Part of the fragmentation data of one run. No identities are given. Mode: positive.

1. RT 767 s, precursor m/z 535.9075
87.9775[1],
91.0579[8],
149.0448[26],
167.0553[21],
195.9705[13],
221.0841[5],
223.0635[5],
225.0428[5],
239.0946[6],
263.9578[13],
266.9976[1],
281.0508[25],
283.0302[8],
285.9409[1],
299.0614[100],
322.0779[1],
331.9450[5],
341.0173[2],
344.9762[13],
359.0280[7],
415.0365[10],
503.1062[3]

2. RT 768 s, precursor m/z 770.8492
90.9771[44],
158.9640[59],
226.9514[100],
294.9409[4],
362.9264[13],
430.9137[7]

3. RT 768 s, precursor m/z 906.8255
90.9772[39],
158.9640[55],
226.9514[100],
241.8963[2],
294.9378[3],
362.9269[16],
430.9123[11],
555.4042[2],
744.9106[2]

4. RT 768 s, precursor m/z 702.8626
90.9771[47],
158.9640[63],
226.9513[100],
294.9388[4],
362.9259[15],
430.9133[4]

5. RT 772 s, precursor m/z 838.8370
90.9771[43],
158.9641[60],
226.9514[100],
294.9405[3],
309.8852[1],
362.9257[19],
430.9137[14],
571.2636[1]

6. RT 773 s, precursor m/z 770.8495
90.9771[45],
158.9641[59],
226.9514[100],
294.9382[4],
362.9263[12],
430.9127[5]

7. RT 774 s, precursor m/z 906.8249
90.9771[36],
91.9469[2],
130.9606[2],
151.0064[2],
158.9640[52],
226.9514[100],
238.2626[2],
294.9396[5],
362.9268[15],
400.3742[2],
430.9137[13],
479.3623[2],
522.7621[1]

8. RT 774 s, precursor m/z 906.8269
90.9771[37],
91.9531[3],
135.0642[2],
158.9640[53],
226.9514[100],
294.9407[3],
348.4018[2],
362.9260[17],
430.9147[11],
529.3779[2],
733.8960[2]

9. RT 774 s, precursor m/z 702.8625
90.9771[50],
158.9640[61],
226.9514[100],
294.9384[4],
362.9261[14],
430.9135[4]

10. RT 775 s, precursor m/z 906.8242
90.9771[43],
91.9524[1],
158.9641[53],
226.9514[100],
294.9380[2],
362.9265[16],
430.9132[13],
498.8989[2],
526.8256[2]

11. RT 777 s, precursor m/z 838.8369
90.9771[42],
152.1943[1],
158.9641[61],
216.9706[1],
226.9513[100],
294.9391[4],
362.9259[21],
430.9146[12],
430.9705[1],
561.7833[1]

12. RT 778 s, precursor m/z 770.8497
90.9771[43],
158.9640[60],
226.9514[100],
294.9381[3],
362.9260[15],
430.9126[5]

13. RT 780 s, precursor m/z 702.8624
90.9772[45],
158.9641[59],
226.9514[100],
294.9393[4],
362.9262[15],
430.9124[3]

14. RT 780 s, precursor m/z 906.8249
90.9771[43],
158.9641[63],
226.9514[100],
294.9399[3],
362.9266[21],
430.9134[18],
826.9626[2]

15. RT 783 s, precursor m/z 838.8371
90.9771[40],
158.9640[57],
171.8626[1],
226.9512[100],
294.9393[4],
362.9259[20],
430.9130[12],
753.8423[1]

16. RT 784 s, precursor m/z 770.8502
90.9771[38],
158.9641[56],
226.9514[100],
294.9377[3],
362.9257[13],
430.9147[6]

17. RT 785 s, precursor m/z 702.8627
90.9771[45],
158.9641[58],
226.9514[100],
294.9386[4],
362.9257[15],
430.9132[2]

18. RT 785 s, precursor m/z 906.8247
90.9771[37],
139.8906[2],
158.9641[61],
167.9996[2],
226.9513[100],
294.9387[2],
311.1193[2],
362.9248[15],
430.9128[10],
498.9030[2],
761.6530[2]

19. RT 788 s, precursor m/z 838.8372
90.9771[38],
158.9640[58],
226.9513[100],
294.9383[5],
309.1708[1],
362.9260[19],
430.9135[12],
498.8994[1],
598.8619[1],
744.3762[1]

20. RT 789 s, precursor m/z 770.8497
90.9771[43],
158.9640[59],
226.9514[100],
294.9386[3],
362.9259[14],
430.9135[6]

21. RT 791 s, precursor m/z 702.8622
90.9771[47],
158.9641[62],
226.9514[100],
294.9388[4],
362.9259[14],
430.9130[3]

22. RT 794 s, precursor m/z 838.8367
90.9771[38],
158.9640[56],
226.9513[100],
294.9382[4],
362.9264[18],
430.9137[11],
761.1456[1]

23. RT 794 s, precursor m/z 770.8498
90.9771[44],
158.9640[60],
226.9513[100],
294.9386[3],
362.9257[15],
430.9146[6]

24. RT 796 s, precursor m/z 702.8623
90.9771[47],
158.9640[57],
226.9512[100],
294.9381[3],
362.9260[14],
430.9126[3]

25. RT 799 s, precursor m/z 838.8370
90.9771[39],
158.9640[60],
226.9512[100],
294.9381[4],
362.9257[18],
430.9138[11],
498.8996[1]

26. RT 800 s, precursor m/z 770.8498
90.9771[45],
158.9641[57],
226.9514[100],
294.9376[3],
362.9261[16],
430.9127[7]

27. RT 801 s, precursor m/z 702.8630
90.9771[46],
158.9640[62],
226.9513[100],
294.9388[4],
362.9259[14],
430.9120[3]

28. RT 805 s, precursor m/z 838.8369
90.9771[40],
91.9465[1],
158.9639[51],
226.9513[100],
294.9385[4],
362.9256[17],
430.9138[12]

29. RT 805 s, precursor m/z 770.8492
90.9771[42],
158.9640[56],
226.9513[100],
294.9391[2],
362.9256[16],
430.9122[6]

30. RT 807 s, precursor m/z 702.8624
90.9771[49],
158.9641[61],
226.9514[100],
294.9389[3],
362.9260[15],
430.9136[4]

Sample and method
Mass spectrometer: Q Exactive
Run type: blank
Method: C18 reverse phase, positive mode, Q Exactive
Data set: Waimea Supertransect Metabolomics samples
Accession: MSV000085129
